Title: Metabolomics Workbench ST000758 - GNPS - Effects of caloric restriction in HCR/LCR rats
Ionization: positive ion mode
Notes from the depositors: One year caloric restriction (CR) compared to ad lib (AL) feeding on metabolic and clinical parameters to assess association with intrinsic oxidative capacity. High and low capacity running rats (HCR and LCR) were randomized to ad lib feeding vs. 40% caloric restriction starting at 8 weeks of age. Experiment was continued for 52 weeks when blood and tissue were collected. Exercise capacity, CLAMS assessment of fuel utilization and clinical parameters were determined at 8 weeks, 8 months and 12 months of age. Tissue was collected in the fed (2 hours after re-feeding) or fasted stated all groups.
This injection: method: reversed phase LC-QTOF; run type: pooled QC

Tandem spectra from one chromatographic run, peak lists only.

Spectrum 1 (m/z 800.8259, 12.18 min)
149.023 9
150.027 3
167.034 4
184.074 13
279.158 4
293.242 2
391.283 16
392.287 27
393.295 12
503.551 21
545.540 2
699.492 2
699.511 2
782.877 3
783.793 51
783.837 3
800.824 100

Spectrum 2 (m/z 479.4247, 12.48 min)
88.113 100
89.116 22

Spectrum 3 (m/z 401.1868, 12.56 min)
59.063 2
88.114 19
89.116 5
98.978 1
147.111 1
159.117 1
163.113 1
175.112 4
229.157 1
238.917 1
280.932 5
289.065 7
296.953 7
298.947 1
301.141 1
340.958 4
340.986 2
341.092 7
341.105 1
365.334 2
383.326 14
401.192 100

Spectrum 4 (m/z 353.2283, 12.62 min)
88.115 1
98.974 1
102.129 1
149.021 1
223.945 1
232.918 4
233.058 1
250.931 1
261.087 1
262.085 1
276.189 1
280.094 1
292.863 1
292.966 1
292.992 5
293.065 1
293.136 2
335.250 1
336.253 1
353.229 100

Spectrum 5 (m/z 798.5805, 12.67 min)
149.023 18
167.032 6
261.147 3
279.160 9
391.283 100
798.590 24

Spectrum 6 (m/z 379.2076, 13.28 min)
88.113 6
102.131 7
149.023 37
154.935 7
172.942 17
214.953 100
216.946 5
232.962 37
250.081 10
256.965 20
257.001 10
258.950 13
258.965 48
274.893 6
274.974 9
275.012 24
276.975 20
276.994 8
300.889 6
318.945 6
318.983 11
319.012 22

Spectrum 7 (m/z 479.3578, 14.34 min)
88.113 100
89.116 24

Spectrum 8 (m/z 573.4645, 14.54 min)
59.063 23
182.191 5
183.195 1
414.270 4
415.271 5
453.176 1
513.185 6
513.243 1
538.489 7
573.464 100

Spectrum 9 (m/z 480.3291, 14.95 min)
88.113 100
89.116 35
90.118 4
102.129 6
281.050 4
445.367 8
463.378 15
480.334 15

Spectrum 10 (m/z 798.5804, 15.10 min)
149.024 21
167.033 8
261.150 4
279.158 9
391.285 100
408.317 5

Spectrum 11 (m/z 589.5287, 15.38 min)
59.062 24
88.114 7
413.266 27
470.360 4
529.139 3
529.167 11
529.241 6
589.527 100

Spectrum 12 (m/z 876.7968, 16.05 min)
575.510 2
577.517 33
577.549 4
603.533 27
876.794 100

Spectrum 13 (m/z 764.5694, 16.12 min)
88.114 1
102.129 12
579.533 22
617.174 1
617.192 2
764.571 100

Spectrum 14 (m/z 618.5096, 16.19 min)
88.113 22
228.269 14
391.289 3
413.264 5
531.413 2
559.161 2
577.328 2
618.513 100

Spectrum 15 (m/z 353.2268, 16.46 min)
88.114 1
98.976 1
102.129 1
128.954 1
150.029 1
178.994 1
185.050 1
232.921 4
250.934 2
256.969 1
262.092 1
274.850 1
292.984 2
293.005 1
293.020 1
293.061 2
310.990 1
311.027 1
336.190 1
336.289 2
353.229 100

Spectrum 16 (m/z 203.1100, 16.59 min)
82.999 68
98.975 4
101.009 100
101.950 26
102.954 5
111.002 5
115.054 5
119.019 27
120.964 5
125.022 6
141.068 7
142.976 5
143.018 18
143.038 10
143.055 54
161.029 12
161.066 45
161.095 7
161.970 10
168.101 9
186.120 7
203.110 33

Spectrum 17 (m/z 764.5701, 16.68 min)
88.113 1
102.128 12
579.533 23
617.182 2
747.618 1
764.569 100

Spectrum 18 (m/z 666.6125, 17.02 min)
369.352 100
606.225 7
631.564 10
649.545 9
666.610 50

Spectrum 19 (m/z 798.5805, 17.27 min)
149.023 20
167.033 6
261.147 3
279.158 7
391.283 100
408.308 4
798.584 14

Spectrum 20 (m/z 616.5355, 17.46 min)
88.113 6
102.129 100
413.251 8
414.271 33
455.339 4
497.378 18
557.151 33
557.171 24
565.340 14
572.291 14
581.372 46
599.384 35
616.540 90

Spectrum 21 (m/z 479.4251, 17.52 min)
88.113 100
89.116 23

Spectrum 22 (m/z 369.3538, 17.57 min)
147.115 5
161.132 3
164.954 27
182.965 9
192.960 10
266.979 100
327.074 4
369.350 40

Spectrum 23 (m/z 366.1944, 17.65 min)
88.113 55
201.046 12
279.093 100
295.229 4
331.260 5
349.299 5
366.200 16

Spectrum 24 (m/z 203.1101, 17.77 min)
82.999 63
101.009 100
101.950 5
102.955 4
111.003 7
119.020 26
143.018 23
143.055 50
161.030 14
161.066 33
161.093 4
161.967 8
173.109 4
186.111 4
203.113 25

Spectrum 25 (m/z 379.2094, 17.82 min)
149.023 45
154.938 9
164.918 10
196.926 14
214.871 15
214.952 100
216.973 9
232.966 20
247.021 8
254.968 8
256.961 31
256.998 10
258.934 34
258.968 52
262.877 10
274.975 10
296.992 17
299.253 9
318.812 16
318.929 27
319.000 11
361.219 12

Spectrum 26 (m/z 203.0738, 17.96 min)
82.999 70
98.057 5
101.008 100
111.002 6
119.017 28
125.024 7
142.926 7
143.020 26
143.055 71
145.053 4
161.035 4
161.065 40
161.966 6
167.971 4
185.081 17
186.078 6
203.075 4

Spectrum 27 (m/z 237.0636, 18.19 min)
56.967 7
88.115 4
98.976 100
99.013 3
116.969 8
116.985 10
117.021 7
136.917 4
158.996 51
159.032 37
177.009 22
177.041 15
195.036 12
219.015 4
219.056 19
219.084 5

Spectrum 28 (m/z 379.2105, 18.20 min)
98.974 5
149.028 12
154.932 4
172.944 26
196.942 6
198.959 5
214.954 100
232.966 18
254.991 3
256.964 33
257.000 11
258.964 26
274.980 8
275.013 19
276.967 8
276.982 7
293.019 5
311.025 4
319.003 12
360.864 8

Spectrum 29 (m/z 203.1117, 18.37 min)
83.000 60
101.009 100
101.950 4
102.011 4
111.004 7
119.019 26
125.023 3
143.019 20
143.056 55
161.030 7
161.066 29
161.097 5
170.112 4
186.161 3
203.112 20

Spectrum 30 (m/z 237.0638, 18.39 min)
56.968 4
98.976 100
116.969 7
116.986 6
158.996 50
159.033 29
177.006 16
177.043 9
195.034 8
219.019 5
219.054 12

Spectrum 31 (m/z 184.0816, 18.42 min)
57.074 3
83.000 88
84.082 9
96.080 9
101.009 100
105.037 4
111.005 13
119.019 21
124.024 54
124.094 8
125.021 4
125.109 17
142.036 15
142.051 4
143.018 8
143.056 42
149.059 4
161.038 11
161.069 32
167.105 4
184.079 23

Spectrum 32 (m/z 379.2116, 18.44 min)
98.976 3
149.024 10
154.932 6
172.943 15
196.944 8
214.954 100
216.956 5
232.963 19
256.964 24
257.001 11
257.968 3
258.955 29
274.973 8
275.011 13
276.962 9
318.966 4
319.001 9
